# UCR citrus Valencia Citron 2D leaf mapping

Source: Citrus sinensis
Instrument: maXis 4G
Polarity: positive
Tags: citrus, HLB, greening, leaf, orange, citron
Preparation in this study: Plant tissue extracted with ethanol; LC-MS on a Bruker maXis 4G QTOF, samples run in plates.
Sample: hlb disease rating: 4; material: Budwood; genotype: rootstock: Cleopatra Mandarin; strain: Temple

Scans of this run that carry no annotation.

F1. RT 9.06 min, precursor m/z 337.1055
111.0914 97
156.0096 106
157.9316 88
167.0046 62
179.1390 93
198.0845 141
207.8815 75
208.0841 88
210.0918 80
215.1433 84
237.1466 93
263.0370 146
288.9029 106
303.0531 75
306.8810 110
308.8940 102
312.9064 115
314.8802 146
326.9189 53
329.9182 124
335.1230 66
337.1042 999

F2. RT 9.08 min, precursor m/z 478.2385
179.0961 80
181.0715 106
209.1311 106
234.1337 176
235.1359 179
236.1407 77
250.1581 999
251.1604 138
258.1218 77
260.1394 106
261.0610 72
287.3210 77
299.8988 84
316.2155 77
333.8599 94
337.0805 75
354.1095 101
360.7337 77
422.1671 166
433.1868 77
448.8430 80
478.2358 432

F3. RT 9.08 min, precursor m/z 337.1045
83.0823 129
158.0209 154
183.1067 149
191.0685 144
201.0581 124
219.0246 179
227.1408 124
242.1949 129
260.0131 124
264.9455 189
271.0951 134
273.2385 129
280.0264 144
285.0227 149
290.8954 253
294.2062 159
296.1160 174
299.9021 114
308.9012 492
315.8801 129
330.9221 134
337.1037 999

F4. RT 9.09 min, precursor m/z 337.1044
97.1032 79
158.9287 62
176.9897 52
186.9841 95
205.9182 111
256.1307 95
272.9066 75
279.2566 56
294.8990 56
306.9052 98
311.8994 95
312.8965 39
321.2217 72
325.0946 65
335.1747 75
337.1029 999

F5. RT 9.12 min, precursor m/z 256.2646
102.0894 37
158.1438 40
166.9520 44
174.9641 33
182.0706 34
187.0388 33
189.8324 37
198.0586 36
199.0745 44
200.0497 46
201.0552 57
204.1109 46
220.9301 45
224.1461 34
227.0723 57
229.0465 115
229.0816 37
234.9390 128
236.9410 36
249.0090 53
252.9480 85
256.2664 999

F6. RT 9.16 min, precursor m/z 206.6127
81.0736 107
116.9680 52
146.9835 60
158.0828 71
162.0096 99
167.0146 44
173.1074 78
186.0999 277
190.1140 60
194.0589 89
195.1053 599
195.1904 68
195.9459 58
196.0659 105
201.8583 63
203.0063 73
203.8295 42
204.1114 999
204.8919 31
205.1118 81

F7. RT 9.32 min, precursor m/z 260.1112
103.9051 153
117.9581 148
134.0490 143
139.9886 473
184.0602 192
189.0569 236
203.0718 344
204.7993 162
205.0563 654
206.0525 143
212.0724 694
213.0546 246
215.0797 148
217.0516 305
217.0906 143
221.0296 153
224.0838 162
227.0718 438
227.1389 153
228.9213 172
229.0487 999
231.0604 305

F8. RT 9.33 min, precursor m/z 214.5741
106.0244 303
116.9664 205
125.9905 237
140.0496 254
149.9380 197
161.0407 262
182.0466 229
183.0389 221
183.0878 270
185.0453 197
193.0580 393
193.9442 360
194.0556 459
194.1236 213
203.0638 696
203.0884 229
203.9396 213
204.0438 246
205.7843 229
212.0679 999
213.0404 287
213.0613 393

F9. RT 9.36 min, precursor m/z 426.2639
95.0881 35
203.0340 40
215.0331 135
227.0638 48
229.0841 39
239.0710 64
245.0784 48
257.0809 214
258.0810 71
271.0992 166
297.1287 44
313.1425 999
314.1425 141
332.1156 46
338.8359 41
362.1359 54
381.1378 44
381.2048 593
382.2045 79
382.3959 41
417.2079 39
420.0269 45

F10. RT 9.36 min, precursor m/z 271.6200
167.0751 49
182.0413 40
188.0388 63
194.0379 42
194.0629 212
195.0487 45
203.0650 426
203.2425 41
206.2207 41
210.0767 54
211.0114 54
212.0707 999
213.0732 44
214.9268 39
215.0735 151
217.0779 66
221.0459 42
221.0782 121
224.0798 144
226.0531 42
226.0809 413
235.0841 117

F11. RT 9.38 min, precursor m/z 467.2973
165.0681 29
169.0495 31
220.0658 36
227.0578 44
227.0898 195
228.0886 33
231.0687 37
241.2142 105
242.2268 51
252.1737 47
313.1991 38
350.2599 28
350.8210 28
402.3353 30
405.3424 29
406.1203 42
411.1411 29
413.9579 28
415.0933 34
426.1611 31
427.0029 31
467.3000 999

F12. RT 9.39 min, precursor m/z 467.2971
83.0850 41
103.0768 44
123.1156 41
227.0870 278
241.2187 127
250.1521 42
252.1717 55
300.1438 38
313.8861 44
329.8929 42
336.1296 42
355.8716 37
357.8666 37
359.8824 42
408.0510 42
409.1885 37
415.1139 94
428.2813 53
430.2730 38
447.5106 50
465.2282 42
467.2981 999

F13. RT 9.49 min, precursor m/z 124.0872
84.9608 72
124.0871 999

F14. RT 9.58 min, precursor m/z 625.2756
203.0683 906
204.9725 111
215.0316 85
215.0692 103
231.1704 88
233.0739 85
245.0805 399
257.0793 85
258.0818 131
271.0895 106
313.1422 999
314.1474 190
325.1426 160
381.2103 587
382.2099 240
405.0715 82
430.3459 82
465.8132 82
478.0033 106
557.2191 165
558.2229 103
622.0178 157

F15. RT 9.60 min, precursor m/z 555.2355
204.0799 57
241.0876 64
242.0553 64
245.0809 799
253.0867 70
257.0811 204
268.1146 70
271.1022 76
313.1437 501
314.1414 83
431.1119 181
479.8109 86
487.1300 113
487.1747 999
488.0591 68
488.1811 409
499.1684 213
500.1796 67
512.7997 67
527.9664 72
553.6260 65
555.2424 302

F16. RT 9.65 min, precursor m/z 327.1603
115.0539 140
181.1610 149
185.0513 117
200.0536 207
203.0327 158
211.0717 140
213.0615 175
234.9704 140
241.0568 112
243.0663 130
243.1059 180
258.0813 117
271.0916 320
279.9706 122
285.0220 117
285.1107 288
297.1119 171
306.1617 122
313.2189 112
325.2429 198
325.2734 144
327.1634 999

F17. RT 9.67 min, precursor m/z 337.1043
81.0702 80
82.9500 80
125.0216 97
146.8683 93
229.0719 177
230.0851 93
249.9326 102
261.0465 80
272.8918 110
276.1341 80
287.1490 93
288.0887 84
290.8901 88
296.1121 75
299.1202 119
302.9076 97
305.0952 155
308.9060 141
315.1042 265
317.0231 97
329.0832 88
337.1070 999

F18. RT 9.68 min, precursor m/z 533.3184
75.8846 55
220.1157 114
234.1261 112
235.1274 64
240.9030 45
243.1380 48
250.1601 999
251.1611 120
296.3522 46
297.8347 55
314.1373 50
358.0959 46
373.8051 46
429.8622 59
441.9698 48
445.2734 59
456.8202 46
469.2937 48
487.3055 61
494.1236 59
520.3054 50
531.3298 53

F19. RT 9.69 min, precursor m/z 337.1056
96.0402 107
97.0998 111
135.0738 111
145.1003 81
159.1290 179
189.9645 128
219.0291 111
232.0207 102
272.8922 141
289.2487 102
292.9454 230
297.8940 137
312.1410 154
315.6921 98
316.8375 98
317.2500 85
318.2479 124
326.9195 175
332.8867 188
335.2026 94
335.2560 94
337.1054 999

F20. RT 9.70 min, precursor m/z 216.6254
101.9070 354
117.9536 290
134.9722 290
135.9603 333
148.0855 247
151.9427 301
158.0109 279
167.1210 247
170.0399 999
174.9551 387
175.9176 247
179.0495 344
182.0540 548
189.9761 344
193.0389 247
193.0565 516
197.1137 344
200.1036 462
200.9444 311
202.0631 311
205.1127 301
214.1193 774

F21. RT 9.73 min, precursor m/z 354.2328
81.0689 121
132.0723 124
133.0878 90
135.1255 81
148.8948 78
177.0558 104
184.1233 115
187.1486 90
191.1819 78
196.1145 107
233.1308 113
269.9143 95
317.2491 81
331.0507 139
331.2999 104
339.6981 104
349.0539 107
349.2037 191
352.0237 95
352.2593 170
352.7314 95
354.2346 999

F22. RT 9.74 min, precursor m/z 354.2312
95.0845 89
110.9750 80
119.0859 149
127.0970 74
174.1154 94
174.8974 74
177.0589 74
196.0872 103
196.1049 123
205.1215 83
207.0177 137
210.2378 72
240.9155 74
258.9130 126
265.1372 80
299.1218 94
318.2503 74
321.2112 80
322.8839 72
338.8588 92
352.2505 137
354.2336 999

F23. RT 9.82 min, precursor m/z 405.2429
107.0883 310
141.0692 146
159.0416 207
161.1233 181
163.1490 185
189.0589 525
213.0565 138
255.0997 711
256.1092 306
269.1122 409
281.1195 327
283.1293 340
285.1477 134
293.1213 185
295.1384 190
335.1547 142
355.1010 146
363.2281 138
386.6528 138
403.1395 181
403.1840 172
405.2394 999

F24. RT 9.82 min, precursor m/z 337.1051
80.9501 136
97.1027 87
132.9045 184
201.0439 73
217.1481 97
229.0212 107
229.0865 107
241.1240 121
245.1142 68
265.0844 92
274.8838 82
279.8776 97
303.1067 175
303.9182 121
310.9015 87
314.9639 97
317.2461 310
318.2462 112
330.8639 145
335.2289 107
335.2673 383
337.1052 999

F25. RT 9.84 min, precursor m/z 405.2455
95.0852 198
109.1024 161
159.0439 150
163.1475 352
175.0381 115
189.0535 815
203.0679 354
215.0279 108
215.0697 113
229.2013 157
243.1026 170
255.1016 999
257.1167 168
267.0979 106
269.1188 449
281.1161 329
309.1514 161
311.1654 127
362.0356 152
396.2496 115
403.1845 249
405.2425 928

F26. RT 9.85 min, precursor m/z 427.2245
137.0668 90
156.0877 90
169.1259 138
189.1270 138
190.9207 87
201.1578 106
229.0835 145
245.0861 130
261.2209 138
276.1094 87
281.8683 118
350.8475 87
353.1810 110
361.0452 169
373.9680 122
378.9894 122
382.0771 94
393.2744 98
407.3422 98
409.8587 98
425.2395 94
427.2285 999

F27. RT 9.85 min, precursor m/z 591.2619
195.9183 31
225.1784 31
429.2137 52
444.2285 52
446.2420 28
459.2357 55
473.2353 67
487.2510 115
498.1445 31
503.2431 36
504.2515 29
506.8325 30
513.7063 27
516.7620 26
518.2413 32
531.2431 97
532.2452 63
534.2503 29
578.8602 37
589.4434 26
589.7309 41
591.2568 999

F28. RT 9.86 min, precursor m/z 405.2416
95.0829 124
109.1024 136
131.0483 230
163.1502 246
189.0554 999
190.0555 136
203.0722 171
229.0873 175
243.1025 151
255.1017 822
256.1003 102
257.1139 122
269.0868 106
269.1199 622
271.1333 114
283.1279 138
297.1502 128
311.1623 130
378.8334 98
403.1874 572
403.7181 108
405.2421 842

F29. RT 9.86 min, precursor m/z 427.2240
122.9228 160
135.1149 118
171.0235 118
206.1024 151
241.1499 146
249.1047 132
270.1144 146
277.0934 127
277.8707 184
325.1456 122
339.8948 155
345.1769 122
365.8579 137
367.8619 221
372.1061 155
379.0712 118
383.9737 155
384.4358 165
389.2206 132
408.7663 155
411.7662 179
427.2241 999

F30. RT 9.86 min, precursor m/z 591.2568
431.0673 50
431.1881 101
445.2054 83
445.2301 84
446.2147 72
447.2135 59
448.2122 55
448.2612 53
459.2136 78
460.1919 60
460.2473 101
461.2263 122
487.2443 133
488.2600 48
505.2233 177
519.2339 48
533.1944 70
533.2473 268
534.2573 69
564.2430 43
565.2906 46
591.2614 999

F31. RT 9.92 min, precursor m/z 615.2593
186.1297 43
234.2814 44
252.9507 43
372.8078 52
390.3429 54
403.3553 43
460.2399 46
510.1946 65
511.2154 87
521.6414 50
539.2407 999
540.2463 324
541.2522 73
583.2339 87
593.2762 113
594.1891 46
594.2769 94
595.2919 43
612.4177 159
612.9208 204
613.4136 56
615.2554 594

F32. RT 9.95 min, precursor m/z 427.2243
90.9551 72
90.9758 129
168.0987 93
181.1046 120
223.0145 81
232.9343 84
286.8658 78
299.9015 87
306.1320 114
311.8734 81
337.3776 105
354.1093 87
360.3715 78
363.0305 75
368.8810 114
375.8758 93
381.9984 84
383.8614 87
405.3017 81
407.2472 171
425.3714 87
427.2213 999

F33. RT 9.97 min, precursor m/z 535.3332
181.0946 30
196.1126 121
197.1126 46
236.1479 32
250.1578 33
252.1763 999
253.1817 211
339.0507 34
447.2836 54
486.4121 30
535.3329 64

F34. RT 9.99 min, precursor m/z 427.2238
173.1036 62
189.0612 64
213.0565 83
214.1279 64
221.0220 62
234.9316 64
312.0168 94
313.1420 107
314.0626 132
315.0782 64
339.7949 72
350.9554 67
374.9025 86
377.1545 105
384.0432 64
387.1165 64
395.1166 94
396.0679 86
407.8793 64
413.6554 121
425.3705 124
427.2238 999

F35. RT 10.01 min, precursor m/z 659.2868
208.1301 46
243.0590 44
294.9128 58
303.0401 55
319.2293 49
389.8485 43
428.2144 47
433.2868 46
478.2591 46
481.2097 43
513.0691 44
525.3156 46
583.2465 67
594.2500 43
608.3049 44
614.3578 43
614.7502 43
639.3187 62
648.7572 49
656.4119 46
656.7378 52
659.2917 999

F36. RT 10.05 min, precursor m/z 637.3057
147.1201 91
242.2168 127
244.2206 75
248.9333 81
260.9912 78
262.1975 78
312.1458 91
337.0255 115
393.0891 247
444.7972 81
454.9161 81
501.1031 81
525.1735 85
550.1666 85
581.2540 489
582.2560 139
583.2579 87
594.7551 94
613.0433 97
621.2888 87
632.0067 78
637.3095 999

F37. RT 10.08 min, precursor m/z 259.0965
85.0625 25
102.0206 29
175.9054 26
189.0557 53
203.0304 55
203.0703 40
205.0507 37
213.0563 50
217.0515 71
224.1167 25
226.0735 26
228.0755 49
229.0483 178
230.0494 57
231.1037 30
232.1054 25
232.9610 26
234.9127 32
244.0773 35
252.9512 42
257.2603 32
259.0956 999

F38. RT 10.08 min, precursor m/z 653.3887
89.0619 16
124.0817 23
145.0505 17
183.1734 23
241.2193 65
245.1418 19
355.2253 25
398.2106 25
409.2581 31
413.1789 112
414.1864 33
427.2358 30
427.3007 17
428.8531 21
431.2332 17
449.2881 25
453.2188 26
497.4985 18
548.3104 16
636.7289 16
651.2901 23
653.3850 999

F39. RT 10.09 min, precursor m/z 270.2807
108.9996 73
115.9615 77
160.0745 120
199.1006 60
211.1004 111
225.9104 107
229.9008 102
247.0777 166
270.2819 999

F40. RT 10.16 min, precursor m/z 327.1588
157.0668 119
160.0531 105
227.8919 99
230.0636 82
237.0319 92
241.0498 173
242.9489 75
246.9610 112
250.9335 95
255.0627 82
256.0735 85
257.9782 82
259.0926 146
263.8917 116
265.0788 92
270.0946 88
271.0908 75
281.6879 109
285.1129 82
295.9358 109
296.1797 102
327.1568 999

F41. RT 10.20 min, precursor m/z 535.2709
171.0130 41
193.1089 47
196.1051 48
211.1249 40
250.1580 89
274.1875 37
299.0613 51
316.8170 40
405.2020 52
420.2281 56
433.2009 57
434.2444 57
435.2562 99
447.2228 219
464.2962 53
465.5253 47
479.8072 60
493.1035 43
507.2801 61
511.0236 39
532.1793 47
535.2691 999

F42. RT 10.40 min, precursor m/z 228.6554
128.0672 201
137.0118 193
145.9346 193
146.8876 250
147.0455 266
155.0842 258
159.0470 185
168.0560 266
170.0541 234
173.8135 322
175.0391 911
176.0466 193
181.9721 210
185.0573 435
187.0379 282
187.0762 242
188.0758 250
204.9634 250
210.1509 210
213.0563 999
215.1283 210
218.1226 201

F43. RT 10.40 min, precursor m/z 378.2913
85.1025 70
86.0026 67
93.0721 42
99.1132 49
112.0290 139
113.1337 42
121.0350 37
129.1400 41
131.0064 41
135.0020 46
213.0680 46
223.0480 116
233.8458 49
245.1583 97
254.1615 85
267.2662 138
341.2404 105
341.3043 199
342.2409 50
359.2465 292
359.3243 72
378.2886 999

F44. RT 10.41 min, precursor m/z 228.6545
97.0986 173
145.0352 220
149.0125 153
159.0253 140
159.0429 147
159.0784 193
166.0035 147
170.0723 240
175.0373 453
176.0412 180
181.0100 153
186.0662 280
189.0494 200
197.0960 220
203.9901 153
204.9628 193
211.0691 140
213.0527 999
214.0577 626
215.1321 393
216.1427 266
226.1635 280

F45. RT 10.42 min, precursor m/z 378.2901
85.1008 116
112.0290 64
121.0306 59
129.1294 48
149.0135 101
193.2012 45
223.0234 51
223.0477 98
223.0844 40
267.2765 43
302.0784 39
313.2208 38
341.2362 161
341.3034 139
342.0247 35
348.6891 36
359.2473 184
359.3173 41
360.2377 74
360.3123 54
373.8887 45
378.2896 999

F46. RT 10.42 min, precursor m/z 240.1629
83.0864 81
85.1001 96
86.9751 131
95.0849 93
98.9774 70
110.1014 64
112.9921 87
131.0039 357
131.0477 73
133.0333 81
137.1374 81
149.0098 630
167.0246 229
180.0730 81
185.0583 73
199.1433 93
208.1398 75
213.0607 99
217.1501 729
222.7889 75
226.1519 999
238.1566 73

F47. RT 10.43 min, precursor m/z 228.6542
114.0289 187
119.9775 428
141.0612 154
149.0175 253
155.0871 192
165.0674 214
175.0389 999
181.9766 313
185.0618 154
186.0324 198
187.0449 351
189.0577 242
200.0492 154
201.0563 231
202.1027 165
211.0753 307
213.0574 406
213.1444 198
213.9287 176
214.0620 324
226.1529 225
227.1515 148

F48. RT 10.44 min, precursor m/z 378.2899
85.1024 127
121.0327 89
122.0322 70
123.1195 96
150.0171 65
166.0810 89
173.0918 62
245.1038 67
245.1673 72
257.0782 96
267.2730 281
307.1125 65
313.1536 122
341.2326 89
341.3083 223
342.2344 77
355.1223 77
359.2439 214
359.3331 120
360.2552 127
365.3065 70
378.2945 999

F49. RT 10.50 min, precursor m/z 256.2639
83.0835 79
91.0221 69
118.9669 47
121.1018 71
133.0692 64
189.0495 113
190.9129 74
192.9121 49
199.0602 49
205.0530 101
214.1124 79
217.0198 52
217.0463 79
227.0724 160
229.0482 182
230.0560 52
231.9361 49
233.9005 71
243.0815 113
251.9051 66
252.9481 52
256.2617 999

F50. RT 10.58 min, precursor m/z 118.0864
76.9251 63
118.0869 999

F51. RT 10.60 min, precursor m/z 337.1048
95.0868 95
115.0390 114
133.9369 177
135.9147 73
160.1189 114
172.9244 73
175.1512 95
229.0832 68
254.8389 95
263.8745 118
271.8485 91
274.9338 50
296.3265 104
304.8771 127
304.9498 100
308.9128 241
309.9066 145
326.7099 54
326.9109 68
331.2107 82
337.1082 999

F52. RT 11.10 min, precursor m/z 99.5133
88.0059 276
92.9501 227
97.0081 999
98.0078 227

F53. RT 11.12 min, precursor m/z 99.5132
79.0000 196
88.0147 112
88.0751 335
97.0113 999

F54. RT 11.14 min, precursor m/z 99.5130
88.0052 304
97.0112 999
97.0313 107
99.5128 879

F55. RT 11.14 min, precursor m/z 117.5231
93.9584 500
112.9586 999

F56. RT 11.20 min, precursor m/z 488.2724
81.0700 43
85.0296 66
177.0444 41
189.0076 51
189.0436 52
229.0737 52
244.9951 49
261.2310 66
279.0503 51
293.0566 49
317.1762 358
318.1875 195
321.0457 57
331.1526 48
335.1887 699
335.2642 81
336.1929 174
349.1714 115
353.1938 74
358.6582 51
464.7243 45
488.2740 999

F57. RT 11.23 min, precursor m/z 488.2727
85.0237 49
91.0393 49
95.0879 56
125.1308 56
128.9523 58
165.1245 51
169.1528 69
171.0037 67
190.9011 71
208.0667 60
219.1121 71
229.1443 71
240.9193 51
261.0289 60
278.1422 67
294.0327 82
317.1779 107
335.1866 473
349.1601 105
358.6612 78
443.7197 67
488.2754 999

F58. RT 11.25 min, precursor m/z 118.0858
76.9324 26
92.9517 19
104.0192 39
107.0263 94
118.0868 999

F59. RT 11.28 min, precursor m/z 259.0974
174.0273 20
176.0703 17
188.0528 21
189.0593 29
197.0543 18
199.1343 25
201.0549 57
202.0265 15
205.0525 52
206.8827 15
213.0513 16
217.0464 54
227.0705 36
228.0755 21
229.0481 147
231.0716 16
235.9042 21
243.0629 46
244.0729 41
252.8969 17
252.9357 19
259.0957 999

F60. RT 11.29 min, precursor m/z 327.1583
100.0826 116
157.0949 112
173.0315 157
191.0406 148
210.8852 314
232.8516 112
238.8800 107
239.0703 193
242.0531 139
253.0901 229
255.0744 121
257.8943 152
261.9021 202
263.9010 148
271.0959 161
279.9037 309
284.9066 202
285.1007 130
286.2862 112
297.1186 139
325.1760 130
327.1573 999

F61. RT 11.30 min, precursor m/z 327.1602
116.9723 91
127.0519 122
155.0477 99
201.0588 118
214.8800 99
233.9012 150
238.8770 213
239.0724 280
239.8769 130
251.8959 150
255.0660 209
257.8903 91
261.8950 415
262.8924 138
279.9084 186
280.9189 115
285.1082 99
286.9048 178
297.1127 91
302.9887 103
305.8429 99
327.1579 999

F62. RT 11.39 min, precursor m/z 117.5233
76.9327 999
97.0148 362

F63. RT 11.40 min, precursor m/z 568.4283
81.0684 79
121.1018 93
133.1034 76
135.1203 77
145.1000 142
157.1009 81
159.1200 160
173.1319 132
175.1433 93
183.1198 102
185.1345 155
197.1293 102
209.1322 145
211.1484 98
223.1504 87
225.1671 79
229.0873 113
338.2634 84
416.3069 129
476.3604 163
477.3675 90
568.4299 999
